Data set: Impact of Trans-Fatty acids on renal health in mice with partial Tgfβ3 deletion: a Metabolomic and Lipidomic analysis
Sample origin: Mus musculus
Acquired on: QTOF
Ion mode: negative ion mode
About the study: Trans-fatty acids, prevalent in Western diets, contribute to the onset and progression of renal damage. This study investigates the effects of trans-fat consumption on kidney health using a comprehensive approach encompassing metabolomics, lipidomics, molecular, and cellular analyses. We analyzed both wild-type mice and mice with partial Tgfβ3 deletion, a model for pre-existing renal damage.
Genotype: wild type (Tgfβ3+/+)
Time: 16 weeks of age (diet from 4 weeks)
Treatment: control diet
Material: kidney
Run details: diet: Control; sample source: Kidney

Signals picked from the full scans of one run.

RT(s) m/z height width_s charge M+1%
2012 328.844 1.5e3 10 - -
2012 116.897 1.4e3 6 - -
2012 551.796 1.4e3 5 - -
2012 347.820 1.3e3 4 - -
2012 523.778 1.2e3 7 - -
2012 124.929 1.2e3 14 - -
2012 89.918 1.1e3 12 - -
2012 548.798 1.0e3 8 - -
2013 208.984 3.1e3 10 - -
2013 453.788 3.0e3 6 - -
2013 178.994 2.9e3 9 - -
2013 128.900 2.8e3 9 - -
2013 297.827 2.4e3 11 - -
2013 350.859 2.4e3 7 - -
2013 215.867 2.3e3 15 - -
2013 222.983 2.1e3 8 - -
2013 458.002 2.0e3 5 - -
2013 258.983 1.9e3 9 - -
2013 88.934 1.7e3 17 - -
2013 204.893 1.7e3 11 - -
2013 303.882 1.6e3 15 - -
2013 781.953 1.6e3 67 - -
2013 246.934 1.5e3 4 - -
2013 112.931 1.5e3 51 - -
2013 672.956 1.5e3 10 - -
2013 171.876 1.4e3 32 - -
2013 572.962 1.3e3 4 - -
2013 900.949 1.2e3 66 - -
2013 938.932 1.2e3 17 - -
2013 147.012 1.2e3 36 - -
2013 194.951 1.2e3 8 - -
2013 724.955 1.2e3 91 - -
2013 274.953 1.1e3 7 - -
2013 98.938 1.1e3 37 - -
2013 774.947 1.0e3 8 - -
2014 278.988 3.3e3 8 - -
2014 600.969 2.7e3 57 - -
2014 328.982 2.5e3 4 - -
2014 272.865 2.4e3 18 - -
2014 890.950 2.3e3 9 - -
2014 888.936 2.2e3 16 - -
2014 302.928 2.2e3 14 - -
2014 122.976 2.1e3 8 - -
2014 840.954 2.0e3 7 - -
2014 722.952 1.9e3 9 - -
2014 772.948 1.9e3 9 - -
2014 790.959 1.9e3 4 - -
2014 822.944 1.9e3 11 - -
2014 872.942 1.8e3 11 - -
2014 1115.990 1.8e3 12 - -
2014 922.938 1.7e3 14 - -
2014 622.958 1.7e3 7 - -
2014 201.894 1.6e3 11 - -
2014 990.944 1.6e3 6 - -
2014 379.877 1.5e3 6 - -
2014 272.979 1.3e3 8 - -
2014 378.980 1.3e3 4 - -
2014 368.052 1.1e3 8 - -
2014 1031.976 1.1e3 10 - -
2015 240.856 3.8e3 5 - -
2015 1019.957 3.5e3 9 - -
2015 244.985 3.4e3 8 - -
2015 95.953 3.4e3 10 - -
2015 203.889 3.1e3 9 - -
2015 351.880 3.1e3 4 - -
2015 731.957 2.3e3 20 - -
2015 940.948 2.2e3 8 - -
2015 301.884 2.1e3 4 - -
2015 213.917 1.9e3 17 - -
2015 188.986 1.8e3 7 - -
2015 296.992 1.7e3 147 - -
2015 268.983 1.6e3 21 - -
2015 804.972 1.6e3 7 - -
2015 754.975 1.5e3 4 - -
2015 500.975 1.4e3 7 - -
2015 153.900 1.3e3 11 - -
2015 381.874 1.1e3 7 - -
2015 473.282 1.1e3 5 - -
2015 904.964 1.1e3 5 - -
2016 297.154 3.8e3 21 1 25
2016 166.866 3.7e3 9 - -
2016 207.835 3.5e3 7 - -
2016 187.862 3.4e3 6 - -
2016 293.901 3.4e3 4 - -
2016 158.847 3.4e3 4 - -
2016 124.891 3.2e3 7 - -
2016 235.859 3.1e3 6 - -
2016 189.859 3.0e3 5 - -
2016 650.966 2.9e3 29 - -
2016 205.841 2.9e3 4 - -
2016 367.919 2.6e3 5 - -
2016 123.902 2.6e3 11 - -
2016 550.973 2.3e3 52 - -
2016 219.881 2.2e3 5 - -
2016 103.921 2.2e3 4 - -
2016 109.904 2.0e3 6 - -
2016 397.227 1.8e3 13 - -
2016 168.888 1.7e3 6 - -
2016 171.820 1.7e3 4 - -
2016 261.892 1.6e3 4 - -
2016 139.007 1.6e3 9 - -
2016 342.829 1.4e3 4 - -
2016 854.970 1.4e3 6 - -
2016 168.865 1.3e3 8 - -
2017 170.871 3.8e3 12 - -
2017 182.917 3.8e3 9 - -
2017 172.866 3.6e3 38 - -
2017 199.900 2.7e3 13 - -
2017 700.963 2.5e3 59 - -
2017 107.907 2.4e3 11 - -
2017 218.985 2.1e3 29 - -
2017 366.913 2.0e3 5 - -
2017 337.206 1.9e3 13 - -
2017 184.922 1.5e3 11 - -
2017 345.960 1.4e3 6 - -
2017 271.935 1.3e3 5 - -
2017 326.957 1.1e3 10 - -
2017 169.823 1.1e3 4 - -
2018 182.897 3.4e3 17 - -
2018 227.915 2.8e3 37 - -
2018 447.974 2.5e3 14 - -
2018 226.922 2.4e3 12 - -
2018 750.959 2.0e3 66 - -
2018 400.973 1.7e3 14 - -
2018 198.893 1.6e3 13 - -
2018 377.949 1.5e3 16 - -
2018 243.891 1.4e3 16 - -
2018 449.971 1.3e3 10 - -
2018 196.913 1.3e3 8 - -
2018 381.233 1.3e3 13 - -
2018 134.914 1.1e3 43 - -
2019 426.969 3.1e3 15 - -
2019 114.949 2.7e3 34 - -
2019 150.962 1.7e3 30 - -
2019 480.813 1.3e3 18 - -
2019 228.921 1.1e3 8 - -
2020 838.940 2.9e3 19 - -
2020 303.862 1.7e3 15 - -
2020 420.845 1.5e3 181 - -
2020 371.956 1.3e3 10 - -
2020 216.872 1.2e3 7 - -
2020 152.995 1.2e3 4 - -
2021 158.983 3.2e3 10 - -
2021 451.970 1.8e3 14 - -
2022 117.935 1.4e3 77 - -
2022 583.754 1.1e3 26 - -
2023 366.907 2.2e3 67 - -
2023 158.939 2.0e3 38 - -
2023 269.131 1.9e3 18 - -
2023 268.897 1.8e3 14 - -
2023 137.987 1.6e3 32 - -
2023 260.864 1.3e3 23 - -
2023 326.848 1.1e3 11 - -
2023 303.929 1.0e3 17 - -
2024 308.859 1.2e3 19 - -
2026 123.005 3.3e3 48 - -
2026 105.014 2.6e3 37 - -
2026 191.931 1.2e3 50 - -
2026 143.940 1.1e3 13 - -
2026 194.901 1.1e3 17 - -
2026 222.967 1.0e3 11 - -
2028 488.963 2.5e3 15 - -
2028 455.801 2.0e3 52 - -
2028 438.967 1.6e3 16 - -
2028 172.881 1.3e3 16 - -
2028 192.952 1.3e3 9 - -
2028 74.954 1.3e3 63 - -
2028 322.893 1.0e3 7 - -
2029 224.908 1.7e3 30 - -
2029 160.897 1.5e3 39 - -
2029 66.995 1.2e3 61 - -
2029 209.006 1.1e3 33 - -
2030 388.969 2.7e3 16 - -
2030 388.898 2.0e3 30 - -
2030 323.903 1.3e3 58 - -
2030 322.898 1.3e3 22 - -
2030 207.976 1.3e3 15 - -
2030 142.896 1.3e3 52 - -
2030 253.999 1.1e3 97 - -
2030 660.710 1.1e3 42 - -
2031 200.998 3.3e3 98 - -
2031 118.943 2.3e3 65 - -
2031 498.792 1.5e3 59 - -
2031 259.938 1.5e3 25 - -
2031 294.886 1.4e3 27 - -
2031 615.716 1.3e3 40 - -
2031 148.964 1.2e3 47 - -
2031 146.883 1.2e3 66 - -
2031 190.874 1.1e3 86 - -
2031 326.853 1.1e3 12 - -
2031 599.737 1.1e3 22 - -
2032 158.988 2.8e3 26 - -
2032 143.898 1.3e3 22 - -
2033 221.967 3.0e3 79 - -
2033 288.975 2.3e3 17 - -
2033 367.898 2.3e3 20 - -
2033 253.922 2.3e3 83 - -
2033 222.971 1.4e3 13 - -
2033 381.877 1.4e3 21 - -
2033 419.918 1.1e3 18 - -
2033 290.897 1.0e3 9 - -
2034 320.902 2.5e3 21 - -
2034 108.022 2.3e3 21 - -
2034 132.941 1.5e3 88 - -
2034 408.807 1.5e3 31 - -
2034 233.949 1.2e3 86 - -
2034 126.980 1.1e3 65 - -
2034 234.914 1.1e3 62 - -
2035 404.866 2.4e3 23 - -
2035 171.984 2.1e3 25 - -
2035 353.859 2.1e3 44 - -
2035 326.923 1.9e3 27 - -
2035 453.798 1.8e3 34 - -
2035 177.975 1.5e3 45 - -
2035 260.932 1.3e3 24 - -
2035 216.873 1.2e3 42 - -
2036 117.974 2.7e3 20 - -
2036 311.963 1.8e3 74 - -
2036 484.821 1.6e3 26 - -
2036 469.783 1.6e3 68 - -
2036 297.903 1.5e3 53 - -
2036 256.934 1.5e3 20 - -
2036 541.713 1.2e3 61 - -
2036 379.787 1.1e3 40 - -
2037 157.986 2.9e3 11 - -
2037 426.891 1.9e3 120 - -
2037 293.888 1.5e3 28 - -
2037 203.955 1.5e3 19 - -
2037 364.817 1.2e3 19 - -
2037 208.916 1.2e3 102 - -
2038 308.882 2.4e3 27 - -
2038 162.951 1.4e3 92 - -
2038 395.781 1.4e3 42 - -
2038 352.927 1.2e3 17 - -
2038 321.894 1.1e3 24 - -
2039 237.977 2.0e3 74 - -
2040 178.957 1.9e3 50 - -
2040 266.968 1.3e3 41 - -
2040 131.930 1.1e3 41 - -
2041 238.977 2.3e3 38 - -
2041 262.912 1.4e3 23 - -
2042 252.948 2.3e3 39 - -
2042 327.972 1.6e3 127 - -
2042 307.969 1.4e3 122 - -
2044 369.922 1.4e3 36 - -
2044 152.994 1.4e3 11 - -
2044 424.785 1.3e3 80 - -
2045 128.975 2.7e3 215 - -
2045 228.000 1.8e3 94 - -
2045 255.945 1.3e3 11 - -
2045 222.970 1.1e3 14 - -
2047 310.986 1.8e3 148 - -
2047 146.921 1.1e3 6 - -
2049 207.920 1.0e3 7 - -
2050 151.889 2.9e3 201 - -
2051 308.859 1.1e3 17 - -
2051 207.922 1.1e3 126 - -
2056 102.933 1.4e3 16 - -
2056 241.072 1.2e3 50 - -
2057 386.984 1.6e3 158 - -
2059 248.583 1.5e3 55 - -
2060 157.998 1.1e3 21 - -
2060 267.970 1.0e3 54 - -
2061 326.955 1.1e3 50 - -
2061 179.910 1.1e3 55 - -
2063 303.030 3.6e3 243 - -
2063 220.938 1.0e3 30 - -
2064 182.916 1.3e3 25 - -
2064 382.989 1.1e3 157 - -
2065 431.005 2.0e3 123 - -
2067 181.977 1.3e3 12 - -
2068 208.985 1.2e3 5 - -
2069 544.967 1.3e3 43 - -
2070 432.003 1.4e3 94 - -
2071 184.003 2.1e3 27 - -
2071 297.906 1.2e3 9 - -
2071 222.974 1.1e3 21 - -
2072 371.004 1.1e3 114 - -
2072 482.815 1.0e3 53 - -
2073 145.946 3.0e3 9 - -
2073 594.963 1.9e3 49 - -
2075 278.853 1.7e3 15 - -
2076 158.985 1.3e3 9 - -
2077 500.912 1.1e3 108 - -
2078 256.952 1.0e3 18 - -
2079 182.915 1.2e3 8 - -
2080 285.040 1.6e3 247 - -
2081 226.922 1.3e3 60 - -
2084 301.035 1.0e3 173 - -
2085 282.971 1.2e3 144 - -
2086 235.926 2.8e3 6 - -
2086 644.959 2.7e3 51 - -
2088 228.993 1.4e3 9 - -
2088 297.906 1.3e3 16 - -
2088 148.965 1.0e3 79 - -
2091 266.969 1.2e3 43 - -
2092 154.991 3.5e3 13 - -
2092 182.917 1.2e3 27 - -
2094 256.935 1.6e3 76 - -
2094 356.988 1.3e3 135 - -
2095 146.921 1.1e3 14 - -
2096 218.884 2.0e3 31 - -
2097 102.933 1.1e3 25 - -
2098 255.943 1.3e3 82 - -
2103 181.988 1.1e3 16 - -
2105 297.903 1.3e3 26 - -
2106 694.956 2.9e3 66 - -
2106 158.984 1.3e3 25 - -
2108 235.925 2.5e3 14 - -
2110 384.953 1.2e3 6 - -
2111 146.921 1.1e3 11 - -
2111 371.956 1.1e3 49 - -
2114 145.947 2.5e3 10 - -
2114 311.962 1.3e3 9 - -
2116 229.010 3.9e3 151 - -
2118 297.901 1.0e3 7 - -
2119 253.923 1.7e3 28 - -
2119 311.963 1.4e3 124 - -
2121 154.991 3.5e3 15 - -
2121 336.866 1.2e3 12 - -
2121 242.947 1.1e3 40 - -
2123 158.986 1.2e3 13 - -
2124 256.952 1.1e3 24 - -
2124 467.917 1.0e3 185 - -
2125 297.906 1.2e3 48 - -
2126 253.921 1.5e3 6 - -
2126 336.874 1.4e3 13 - -
2127 292.983 1.4e3 24 - -
2128 181.992 1.3e3 63 - -
2128 207.974 1.0e3 28 - -
2130 158.981 1.3e3 6 - -
2131 218.884 1.6e3 72 - -
2133 336.859 1.3e3 25 - -
2133 102.934 1.3e3 6 - -
2134 235.925 2.6e3 17 - -
2135 146.921 1.1e3 13 - -
2136 228.992 1.5e3 13 - -
2138 158.990 1.5e3 13 - -
2140 158.982 1.3e3 13 - -
2143 744.953 2.8e3 92 - -
2148 102.934 1.3e3 13 - -
2148 292.988 1.0e3 29 - -
2148 248.964 1.0e3 35 - -
2149 152.994 1.2e3 7 - -
2151 176.951 1.6e3 48 - -
2151 204.957 1.1e3 162 - -
2153 221.969 1.5e3 19 - -
2155 176.953 1.2e3 11 - -
2156 327.971 1.2e3 70 - -
2159 228.992 1.6e3 14 - -
2165 158.981 1.3e3 27 - -
2170 146.955 3.0e3 8 - -
2172 221.970 1.6e3 19 - -
2173 292.985 1.3e3 16 - -
2174 152.995 1.4e3 40 - -
2175 239.905 2.2e3 153 - -
2177 345.957 1.1e3 173 - -
2182 102.934 1.2e3 63 - -
2183 255.943 1.4e3 87 - -
2184 227.913 1.2e3 58 - -
2185 336.860 1.2e3 15 - -
2191 154.991 3.2e3 11 - -
2197 158.981 1.3e3 17 - -
2198 176.951 1.3e3 22 - -
2199 327.967 1.1e3 8 - -
2200 181.977 1.1e3 20 - -
2200 120.940 1.1e3 182 - -
2203 158.983 1.4e3 35 - -
2203 266.969 1.0e3 124 - -
2205 221.970 1.3e3 16 - -
2208 196.970 1.1e3 42 - -
2211 235.926 2.4e3 6 - -
2211 253.921 2.1e3 185 - -
2212 340.204 1.1e3 180 - -
2215 207.921 1.0e3 40 - -
2216 185.884 1.0e3 128 - -
2217 310.986 1.3e3 25 - -
2219 227.911 1.2e3 13 - -
2219 255.943 1.1e3 21 - -
2221 297.903 1.0e3 59 - -
2222 182.915 1.0e3 58 - -
2223 154.991 2.8e3 20 - -
2223 218.885 1.1e3 15 - -
2224 158.980 1.5e3 10 - -
2230 176.953 1.2e3 5 - -
2233 228.992 1.3e3 24 - -
2235 158.991 1.1e3 11 - -
2237 158.980 1.6e3 8 - -
2238 296.992 1.2e3 95 - -
2240 239.905 2.4e3 152 - -
2240 221.969 1.4e3 24 - -
2245 310.986 1.3e3 101 - -
2248 158.981 1.4e3 6 - -
2248 255.943 1.2e3 22 - -
2251 154.991 2.4e3 13 - -
2251 235.925 2.1e3 9 - -
2255 176.955 1.0e3 29 - -
2256 336.862 1.0e3 5 - -
2258 255.946 1.1e3 37 - -
2259 292.983 1.2e3 102 - -
